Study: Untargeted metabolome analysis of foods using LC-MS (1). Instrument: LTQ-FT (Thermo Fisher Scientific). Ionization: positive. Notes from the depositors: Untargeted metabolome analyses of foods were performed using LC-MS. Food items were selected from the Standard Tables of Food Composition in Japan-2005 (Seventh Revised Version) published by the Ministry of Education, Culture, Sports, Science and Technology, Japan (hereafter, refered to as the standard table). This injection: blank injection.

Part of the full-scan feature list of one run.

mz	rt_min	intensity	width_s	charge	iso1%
690.536	5.02	1.4e4	8	-	-
613.812	5.02	1.2e4	8	-	-
789.180	5.02	1.1e4	8	-	-
552.431	5.02	8.4e3	12	-	-
1381.020	5.02	7.9e3	10	-	-
843.093	5.05	1.4e4	8	-	-
562.951	5.05	1.3e4	8	-	-
690.521	5.05	1.2e4	15	-	-
561.193	5.05	1.1e4	8	-	-
612.643	5.05	1.0e4	8	-	-
959.671	5.05	9.5e3	8	-	-
1120.602	5.05	9.3e3	8	-	-
552.420	5.05	9.0e3	15	-	-
1124.107	5.05	8.9e3	8	-	-
563.834	5.05	8.9e3	8	-	-
673.217	5.05	8.0e3	8	-	-
1122.352	5.05	7.9e3	8	-	-
1127.633	5.05	7.5e3	8	-	-
324.207	5.08	1.8e4	31	1	20
227.983	9.38	8.2e3	11	-	-
199.988	9.38	7.3e3	8	-	-
413.266	10.44	8.7e3	22	1	29
324.207	13.32	1.4e4	492	1	19
214.003	13.53	2.3e4	8	1	8
690.562	13.53	7.7e3	10	-	-
690.570	13.57	7.4e3	35	-	-
214.002	13.67	1.5e4	26	1	13
324.207	17.10	1.4e4	260	-	-
324.207	18.31	1.4e4	694	-	-
324.207	30.95	1.2e4	246	-	-
324.207	34.71	1.2e4	151	1	18
324.207	41.53	1.3e4	352	-	-
564.358	41.96	1.1e4	14	1	17
391.284	42.36	2.1e4	4071	-	-
608.384	42.77	9.1e3	14	1	37
690.590	43.41	7.3e3	17	-	-
613.860	43.41	7.0e3	21	-	-
652.410	43.55	7.9e3	14	1	36
324.207	43.85	1.3e4	209	-	-
690.589	45.26	7.0e3	21	-	-
613.841	45.44	7.1e3	14	-	-
690.595	45.50	6.9e3	25	-	-
927.148	45.69	9.2e3	16	3	92
690.575	45.73	7.3e3	32	-	-
324.207	45.77	1.4e4	43	-	-
690.534	45.89	7.0e3	18	-	-
690.560	46.01	7.4e3	16	-	-
324.207	46.58	1.3e4	34	-	-
613.853	47.09	8.0e3	14	-	-
690.569	47.12	7.5e3	35	-	-
324.207	47.26	1.2e4	17	-	-
690.532	47.44	7.2e3	18	-	-
324.207	47.56	1.3e4	16	-	-
690.550	47.62	7.8e3	41	-	-
613.827	47.71	7.7e3	38	-	-
324.207	47.80	1.4e4	14	-	-
613.865	48.15	7.3e3	18	-	-
613.854	48.18	7.9e3	18	-	-
690.585	48.18	7.8e3	18	-	-
613.836	48.43	8.1e3	17	-	-
690.572	48.64	8.0e3	11	-	-
613.851	48.67	7.8e3	16	-	-
690.562	48.82	8.6e3	40	-	-
613.839	48.86	7.1e3	20	-	-
690.556	49.12	7.1e3	18	-	-
690.594	49.45	8.1e3	25	-	-
613.862	49.45	7.5e3	23	-	-
324.207	49.60	1.2e4	27	-	-
690.565	49.75	7.1e3	20	-	-
690.554	49.81	7.1e3	16	-	-
613.831	49.87	6.8e3	27	-	-
690.577	50.02	7.2e3	16	-	-
613.846	50.02	6.9e3	43	-	-
324.207	50.19	1.4e4	65	-	-
613.855	50.25	7.2e3	13	-	-
613.862	50.55	7.7e3	14	-	-
690.592	50.55	7.3e3	11	-	-
690.578	50.76	7.5e3	45	-	-
613.847	50.76	7.0e3	31	-	-
324.207	51.00	1.3e4	56	-	-
613.828	51.09	7.1e3	14	-	-
690.550	51.12	7.4e3	19	-	-
613.835	51.15	7.9e3	30	-	-
690.561	51.35	8.2e3	26	-	-
690.596	51.58	6.9e3	18	-	-
690.585	51.88	7.3e3	25	-	-
324.207	51.94	1.2e4	19	1	23
690.571	51.99	7.2e3	25	-	-
324.207	52.23	1.2e4	18	-	-
690.575	52.35	7.1e3	19	-	-
613.848	52.35	6.9e3	21	-	-
324.207	52.67	1.3e4	46	1	26
613.850	52.76	7.2e3	12	-	-
613.867	52.91	7.3e3	14	-	-
690.598	52.91	7.2e3	12	-	-
613.852	53.14	7.2e3	18	-	-
690.577	53.20	6.9e3	14	-	-
690.609	53.32	7.4e3	16	-	-
613.876	53.35	6.9e3	14	-	-
324.207	53.49	1.4e4	97	-	-
